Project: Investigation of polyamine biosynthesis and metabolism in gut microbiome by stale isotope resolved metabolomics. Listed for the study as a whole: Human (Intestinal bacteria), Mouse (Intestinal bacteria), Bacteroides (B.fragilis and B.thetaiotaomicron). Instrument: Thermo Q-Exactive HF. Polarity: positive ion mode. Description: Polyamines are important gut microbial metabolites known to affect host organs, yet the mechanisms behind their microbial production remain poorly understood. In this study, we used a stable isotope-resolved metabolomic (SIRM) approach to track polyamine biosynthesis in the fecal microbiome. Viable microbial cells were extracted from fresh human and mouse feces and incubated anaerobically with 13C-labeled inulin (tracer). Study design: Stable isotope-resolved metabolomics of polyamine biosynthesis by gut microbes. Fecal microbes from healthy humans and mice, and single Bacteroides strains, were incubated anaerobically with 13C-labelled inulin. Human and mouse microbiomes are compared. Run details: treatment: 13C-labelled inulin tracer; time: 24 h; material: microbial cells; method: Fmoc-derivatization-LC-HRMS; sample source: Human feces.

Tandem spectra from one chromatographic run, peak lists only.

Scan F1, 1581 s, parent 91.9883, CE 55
88.881 ... 100.0, 76.149 ... 98.1, 58.924 ... 97.4, 80.063 ... 93.5, 90.396 ... 88.2

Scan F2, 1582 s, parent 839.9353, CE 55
461.983 ... 100.0, 628.962 ... 98.4, 825.030 ... 98.0, 222.819 ... 96.3, 64.034 ... 93.7, 650.292 ... 93.7, 500.658 ... 91.5, 99.077 ... 91.2, 150.958 ... 91.1, 104.929 ... 80.4

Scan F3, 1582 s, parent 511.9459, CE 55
284.883 ... 100.0, 291.870 ... 97.6, 226.082 ... 87.8, 57.068 ... 79.9

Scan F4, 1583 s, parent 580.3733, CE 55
577.789 ... 100.0, 129.542 ... 94.7, 277.629 ... 90.6, 309.627 ... 89.1, 95.729 ... 76.7, 121.232 ... 76.6, 63.824 ... 68.5

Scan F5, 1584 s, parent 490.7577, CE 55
406.240 ... 100.0, 107.692 ... 81.8, 87.156 ... 80.8, 192.648 ... 80.0, 254.037 ... 78.8, 191.862 ... 77.8, 98.314 ... 74.9

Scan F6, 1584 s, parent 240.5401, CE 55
104.894 ... 100.0, 123.669 ... 91.6, 102.712 ... 90.1, 96.190 ... 87.5, 70.138 ... 85.1, 56.064 ... 84.5, 236.490 ... 84.3, 58.226 ... 78.7, 51.627 ... 73.3, 66.681 ... 72.2

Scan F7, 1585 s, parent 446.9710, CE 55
258.730 ... 100.0, 106.731 ... 97.6, 111.621 ... 95.9, 153.384 ... 94.9, 124.352 ... 89.7, 71.469 ... 85.3, 99.711 ... 84.9, 59.041 ... 83.3, 59.629 ... 76.4, 53.459 ... 71.5

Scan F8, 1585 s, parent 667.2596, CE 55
366.062 ... 100.0, 274.798 ... 95.4, 304.033 ... 93.4, 53.063 ... 70.0

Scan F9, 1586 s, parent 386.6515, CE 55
364.400 ... 100.0, 254.037 ... 93.1, 75.109 ... 87.7, 230.949 ... 82.6, 62.086 ... 79.7

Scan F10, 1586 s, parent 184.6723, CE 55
81.674 ... 100.0, 50.991 ... 89.6, 170.755 ... 87.3, 103.289 ... 86.2, 69.440 ... 85.9, 66.876 ... 80.9, 64.956 ... 80.3, 84.652 ... 80.0, 54.523 ... 75.3

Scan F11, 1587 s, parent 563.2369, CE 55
319.869 ... 100.0, 399.919 ... 99.1, 523.512 ... 90.1, 468.842 ... 88.9, 298.710 ... 85.7, 90.042 ... 77.0

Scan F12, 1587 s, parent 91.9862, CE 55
71.119 ... 100.0

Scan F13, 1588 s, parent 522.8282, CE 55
209.862 ... 100.0, 126.840 ... 98.7, 180.985 ... 93.7, 255.146 ... 86.8, 54.025 ... 83.1, 225.206 ... 82.8, 131.030 ... 82.4, 147.837 ... 80.0, 146.041 ... 79.9, 65.955 ... 76.2, 55.945 ... 75.6

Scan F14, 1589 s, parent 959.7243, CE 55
177.855 ... 100.0, 361.914 ... 99.9, 583.102 ... 98.9, 289.699 ... 90.7, 641.463 ... 88.8, 358.085 ... 88.7

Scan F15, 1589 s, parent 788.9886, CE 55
327.100 ... 100.0, 439.845 ... 94.1, 142.011 ... 82.0, 107.867 ... 80.3, 202.051 ... 77.9, 58.001 ... 77.0, 136.983 ... 76.6

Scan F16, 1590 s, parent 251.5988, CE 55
50.028 ... 100.0, 62.384 ... 99.8, 103.960 ... 98.1, 52.321 ... 92.4

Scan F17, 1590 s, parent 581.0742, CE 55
294.025 ... 100.0, 390.091 ... 99.9, 78.110 ... 93.6, 130.840 ... 89.7

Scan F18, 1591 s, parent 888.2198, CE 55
616.162 ... 100.0, 62.139 ... 88.4, 77.549 ... 80.4, 428.767 ... 79.4, 75.450 ... 77.3, 283.626 ... 76.8, 458.770 ... 74.9, 149.663 ... 73.3, 117.404 ... 73.0, 71.640 ... 66.9

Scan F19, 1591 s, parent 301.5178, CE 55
276.881 ... 100.0, 128.516 ... 93.8, 73.616 ... 91.7, 60.712 ... 83.9, 118.251 ... 80.3, 88.740 ... 80.2, 51.095 ... 73.4

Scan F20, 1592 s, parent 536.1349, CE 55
112.068 ... 100.0, 139.896 ... 91.3, 106.927 ... 90.0, 87.028 ... 89.1, 223.799 ... 87.4

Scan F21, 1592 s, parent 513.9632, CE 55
456.343 ... 100.0, 436.535 ... 96.2, 385.082 ... 89.7, 55.265 ... 85.0, 88.829 ... 81.5, 69.795 ... 77.7, 96.522 ... 77.5, 65.837 ... 70.0, 54.209 ... 64.7, 64.405 ... 64.4, 65.751 ... 64.0, 50.260 ... 61.7

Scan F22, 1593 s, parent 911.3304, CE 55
278.229 ... 100.0, 143.042 ... 97.8, 823.641 ... 90.1, 578.617 ... 88.5, 398.451 ... 84.3, 96.118 ... 81.0

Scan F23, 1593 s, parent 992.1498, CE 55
144.565 ... 100.0, 73.691 ... 79.5, 77.528 ... 75.7, 111.702 ... 72.8, 113.189 ... 71.4, 113.334 ... 71.2

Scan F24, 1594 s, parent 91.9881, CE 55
69.035 ... 100.0, 62.091 ... 99.4, 78.947 ... 97.0, 56.925 ... 94.1, 75.996 ... 90.8, 54.939 ... 90.4, 80.011 ... 88.9, 81.030 ... 88.6, 69.927 ... 81.4, 58.976 ... 81.2, 71.956 ... 80.8, 63.094 ... 77.9, 81.107 ... 74.3, 60.894 ... 72.1, 56.922 ... 69.4, 59.970 ... 69.4

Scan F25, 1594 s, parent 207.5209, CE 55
96.357 ... 100.0, 112.171 ... 92.2, 74.060 ... 91.8, 52.883 ... 81.9

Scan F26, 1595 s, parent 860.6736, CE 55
143.983 ... 100.0, 135.836 ... 97.5, 67.035 ... 93.2, 62.036 ... 78.8

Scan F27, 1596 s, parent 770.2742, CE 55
680.005 ... 100.0, 138.895 ... 97.9, 132.827 ... 93.4, 62.818 ... 89.0, 97.775 ... 87.4, 93.148 ... 81.9, 100.210 ... 79.6

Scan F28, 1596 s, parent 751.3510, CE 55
274.954 ... 100.0, 255.250 ... 97.5, 543.253 ... 96.1, 94.098 ... 88.1

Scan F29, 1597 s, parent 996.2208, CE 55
798.274 ... 100.0, 697.798 ... 98.4, 612.883 ... 94.1, 770.116 ... 91.5, 395.810 ... 91.2

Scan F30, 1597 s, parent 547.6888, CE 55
282.051 ... 100.0, 386.832 ... 87.6, 213.183 ... 87.5, 224.255 ... 85.1

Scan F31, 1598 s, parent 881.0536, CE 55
203.941 ... 100.0, 848.441 ... 99.9, 435.727 ... 97.3, 469.725 ... 96.9, 238.089 ... 93.3, 604.961 ... 92.8

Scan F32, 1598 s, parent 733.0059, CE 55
599.297 ... 100.0, 175.903 ... 94.7, 227.574 ... 91.7, 250.940 ... 88.3, 66.685 ... 82.8, 150.551 ... 78.7, 59.828 ... 76.0, 72.222 ... 72.4, 68.386 ... 71.0, 71.499 ... 68.2

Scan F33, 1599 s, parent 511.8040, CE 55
505.677 ... 100.0, 272.412 ... 89.7, 87.425 ... 81.8, 81.771 ... 80.0, 160.336 ... 75.7, 53.171 ... 71.4

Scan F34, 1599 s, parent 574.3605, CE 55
297.046 ... 100.0, 357.760 ... 97.6, 51.896 ... 77.4, 75.056 ... 75.4

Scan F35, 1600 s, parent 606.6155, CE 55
514.382 ... 100.0, 283.807 ... 96.3, 64.926 ... 93.5, 116.024 ... 90.3

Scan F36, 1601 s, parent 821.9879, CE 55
254.998 ... 100.0, 194.722 ... 94.7, 176.728 ... 93.4, 233.040 ... 92.5, 134.632 ... 90.1, 135.588 ... 88.8, 64.403 ... 83.3, 80.301 ... 79.9, 84.285 ... 79.4, 80.323 ... 77.9, 71.332 ... 74.2

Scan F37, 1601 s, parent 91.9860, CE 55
82.904 ... 100.0, 59.571 ... 91.6, 63.211 ... 88.1, 60.033 ... 81.8, 74.152 ... 76.5, 55.143 ... 73.0, 52.150 ... 69.4, 54.344 ... 67.9

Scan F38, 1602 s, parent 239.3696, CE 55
107.294 ... 100.0, 134.661 ... 99.8, 138.374 ... 92.2, 195.505 ... 92.0, 71.915 ... 91.8, 50.715 ... 85.7, 64.007 ... 82.3

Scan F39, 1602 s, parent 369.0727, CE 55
285.964 ... 100.0, 106.763 ... 97.6, 137.371 ... 95.2, 120.399 ... 91.6, 75.513 ... 90.9, 118.455 ... 89.8, 52.305 ... 79.2, 71.172 ... 77.4, 51.743 ... 75.1

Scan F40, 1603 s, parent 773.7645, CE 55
534.007 ... 100.0, 700.690 ... 97.9, 310.235 ... 92.2, 280.214 ... 90.9, 94.982 ... 84.9, 252.930 ... 84.6

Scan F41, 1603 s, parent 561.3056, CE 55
267.345 ... 100.0, 148.685 ... 95.7, 342.099 ... 94.0, 74.597 ... 86.9, 229.479 ... 85.6, 77.567 ... 84.4, 56.115 ... 81.3, 60.686 ... 77.5

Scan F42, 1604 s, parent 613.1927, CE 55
525.456 ... 100.0, 384.841 ... 85.8, 242.209 ... 84.0, 198.946 ... 80.5, 194.020 ... 79.0, 56.952 ... 78.3, 79.971 ... 70.8, 66.076 ... 64.0

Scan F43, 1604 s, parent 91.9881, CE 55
64.256 ... 100.0, 75.316 ... 91.7

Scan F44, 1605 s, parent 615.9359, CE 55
104.985 ... 100.0, 110.231 ... 95.8, 463.797 ... 88.2, 186.393 ... 85.6, 185.770 ... 85.0, 167.557 ... 84.8, 206.436 ... 81.6, 93.193 ... 80.6, 109.717 ... 79.1, 68.543 ... 77.9, 121.434 ... 75.8, 51.139 ... 72.1, 54.185 ... 66.7

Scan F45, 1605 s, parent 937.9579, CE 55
887.740 ... 100.0, 548.812 ... 75.7, 384.781 ... 71.2, 67.162 ... 65.1, 78.290 ... 64.5, 66.178 ... 61.5, 85.393 ... 60.4

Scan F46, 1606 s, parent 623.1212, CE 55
204.178 ... 100.0, 506.790 ... 88.6, 150.198 ... 83.3, 271.971 ... 79.1, 294.691 ... 76.6, 151.081 ... 73.5, 51.032 ... 66.7

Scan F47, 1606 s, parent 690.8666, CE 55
180.623 ... 100.0, 93.442 ... 93.6, 241.922 ... 90.4, 207.605 ... 89.9, 78.709 ... 79.8, 61.178 ... 77.3, 98.945 ... 77.0

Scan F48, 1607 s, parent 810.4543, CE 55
129.064 ... 100.0, 172.592 ... 95.8, 167.333 ... 94.6, 103.838 ... 93.9, 76.401 ... 86.5, 99.121 ... 86.2, 73.273 ... 80.6, 64.684 ... 80.6, 72.915 ... 77.2

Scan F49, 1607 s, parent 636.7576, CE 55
246.330 ... 100.0, 138.884 ... 98.8, 260.483 ... 87.4, 271.476 ... 84.8, 368.259 ... 82.5, 396.212 ... 81.4, 248.659 ... 78.9, 85.751 ... 78.5, 84.825 ... 77.4, 57.174 ... 76.6, 192.284 ... 75.1, 161.772 ... 74.8, 149.391 ... 74.7

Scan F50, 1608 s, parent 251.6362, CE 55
133.623 ... 100.0, 232.495 ... 99.3, 84.311 ... 95.5, 170.211 ... 94.5, 59.198 ... 86.1, 54.025 ... 82.8, 63.087 ... 82.8

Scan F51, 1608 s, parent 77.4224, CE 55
51.060 ... 100.0, 51.306 ... 83.0

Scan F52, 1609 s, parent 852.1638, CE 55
797.778 ... 100.0, 133.854 ... 94.4, 660.897 ... 91.7, 654.192 ... 85.2, 557.344 ... 84.9

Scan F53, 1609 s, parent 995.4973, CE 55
316.704 ... 100.0, 297.802 ... 96.8, 147.129 ... 90.3, 282.097 ... 89.6, 846.853 ... 87.2

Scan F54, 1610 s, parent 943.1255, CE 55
491.298 ... 100.0, 814.376 ... 95.0, 378.092 ... 88.5, 418.703 ... 88.0, 116.014 ... 80.5, 97.013 ... 77.9, 118.079 ... 77.6, 245.776 ... 71.5, 306.768 ... 71.4, 73.878 ... 70.4

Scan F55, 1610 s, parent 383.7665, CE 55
269.858 ... 100.0, 287.190 ... 92.3, 87.982 ... 90.8, 285.219 ... 90.5, 64.067 ... 80.7, 57.927 ... 77.9

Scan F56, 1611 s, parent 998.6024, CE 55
157.051 ... 100.0, 936.033 ... 97.9, 104.889 ... 82.4, 148.030 ... 81.5

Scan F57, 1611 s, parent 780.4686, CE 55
678.150 ... 100.0, 370.907 ... 75.0, 65.001 ... 70.5, 138.169 ... 64.4

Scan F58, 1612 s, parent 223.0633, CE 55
161.210 ... 100.0, 155.192 ... 97.1, 158.916 ... 96.5, 90.910 ... 83.9

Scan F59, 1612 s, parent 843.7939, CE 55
766.570 ... 100.0, 242.741 ... 92.3, 507.517 ... 92.0, 305.119 ... 87.9, 385.006 ... 87.5, 334.267 ... 84.9, 128.976 ... 84.3, 237.113 ... 84.1, 97.867 ... 84.0, 68.921 ... 82.3

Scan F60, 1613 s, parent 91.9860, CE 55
76.657 ... 100.0, 62.686 ... 98.6, 52.324 ... 97.0, 56.020 ... 95.2, 55.983 ... 81.0
